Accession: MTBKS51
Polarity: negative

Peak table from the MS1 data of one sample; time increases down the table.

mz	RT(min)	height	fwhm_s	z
125.930	17.13	1.5e1	5	-
714.184	17.13	1.3e1	3	-
646.528	17.14	1.1e1	4	-
321.221	17.14	7.1e0	5	-
135.894	17.15	3.4e1	6	-
137.889	17.15	1.0e1	9	-
150.885	17.16	9.1e0	8	-
1119.882	17.16	5.1e0	5	-
571.365	17.17	2.3e1	3	-
650.239	17.17	1.4e1	5	-
120.902	17.17	9.9e0	6	-
763.581	17.17	3.9e1	9	-
805.611	17.17	3.3e1	8	1
697.512	17.17	3.2e1	5	-
901.688	17.17	1.7e1	7	-
713.482	17.17	7.5e0	4	-
118.904	17.18	2.4e1	8	-
182.984	17.18	1.8e1	5	-
709.549	17.19	2.5e1	4	-
695.522	17.19	2.0e1	7	-
720.584	17.19	9.4e0	4	-
654.493	17.19	9.1e0	3	-
123.900	17.19	6.1e0	3	-
527.445	17.20	3.3e1	8	-
219.829	17.20	1.3e1	4	-
201.858	17.21	3.9e1	9	-
764.581	17.21	3.0e1	12	-
1352.994	17.21	9.1e0	5	-
125.899	17.21	7.3e0	5	-
485.283	17.22	3.5e1	11	-
683.502	17.22	2.8e1	5	-
293.182	17.22	2.2e1	3	-
711.528	17.23	1.5e1	2	-
710.572	17.23	1.1e1	3	-
763.568	17.23	3.9e1	6	-
197.805	17.23	1.0e1	6	-
437.332	17.24	2.8e1	4	-
145.929	17.24	9.1e0	6	-
486.271	17.24	9.1e0	4	-
438.366	17.24	7.1e0	4	-
823.558	17.25	9.8e0	4	-
180.843	17.25	6.0e0	4	-
714.181	17.26	1.5e1	6	-
162.839	17.26	7.1e0	3	-
572.435	17.27	2.0e1	5	-
737.564	17.27	1.2e1	4	-
720.575	17.28	1.1e1	3	-
118.896	17.28	2.0e1	4	-
197.858	17.28	8.9e0	4	-
139.940	17.28	7.1e0	6	-
765.579	17.29	2.1e1	4	-
125.932	17.29	1.0e1	4	-
1180.844	17.30	1.8e1	4	-
232.827	17.30	6.8e0	5	-
700.484	17.31	2.2e1	4	-
184.866	17.31	2.2e1	15	-
718.555	17.31	1.3e1	3	-
138.020	17.31	6.7e0	5	-
201.856	17.32	3.4e1	7	-
741.503	17.32	1.2e1	4	-
787.588	17.33	7.1e0	7	-
645.520	17.34	1.5e1	5	-
485.277	17.34	3.3e1	8	-
700.499	17.34	2.1e1	3	-
182.982	17.34	1.3e1	4	-
720.582	17.34	1.1e1	3	-
683.506	17.35	4.3e1	4	-
681.532	17.36	3.8e1	7	-
479.334	17.36	3.0e1	4	-
695.537	17.36	1.9e1	3	-
218.824	17.37	3.0e1	5	-
479.341	17.37	2.9e1	5	-
685.509	17.37	2.0e1	5	-
711.490	17.38	1.1e1	7	-
618.957	17.38	8.1e0	4	-
482.335	17.39	2.6e1	3	-
236.822	17.39	2.3e1	8	-
819.578	17.39	1.5e1	4	-
390.910	17.39	9.8e0	4	-
947.212	17.39	7.0e0	8	-
135.896	17.39	3.6e1	6	-
683.490	17.39	3.2e1	3	-
684.514	17.39	2.0e1	12	-
805.616	17.40	3.5e1	13	-
485.284	17.40	3.5e1	4	-
701.517	17.40	1.2e1	8	-
667.505	17.41	3.2e1	4	1
790.214	17.41	8.1e0	4	-
641.496	17.42	3.0e1	3	-
222.843	17.42	2.3e1	5	-
466.357	17.42	2.2e1	5	-
316.900	17.42	8.1e0	3	-
263.163	17.43	2.7e1	6	-
637.154	17.43	1.6e1	6	-
198.861	17.44	1.6e1	4	-
573.422	17.44	8.1e0	4	-
645.513	17.45	1.2e1	6	-
902.681	17.45	1.1e1	6	-
406.270	17.45	3.3e1	11	-
926.236	17.45	2.5e1	6	-
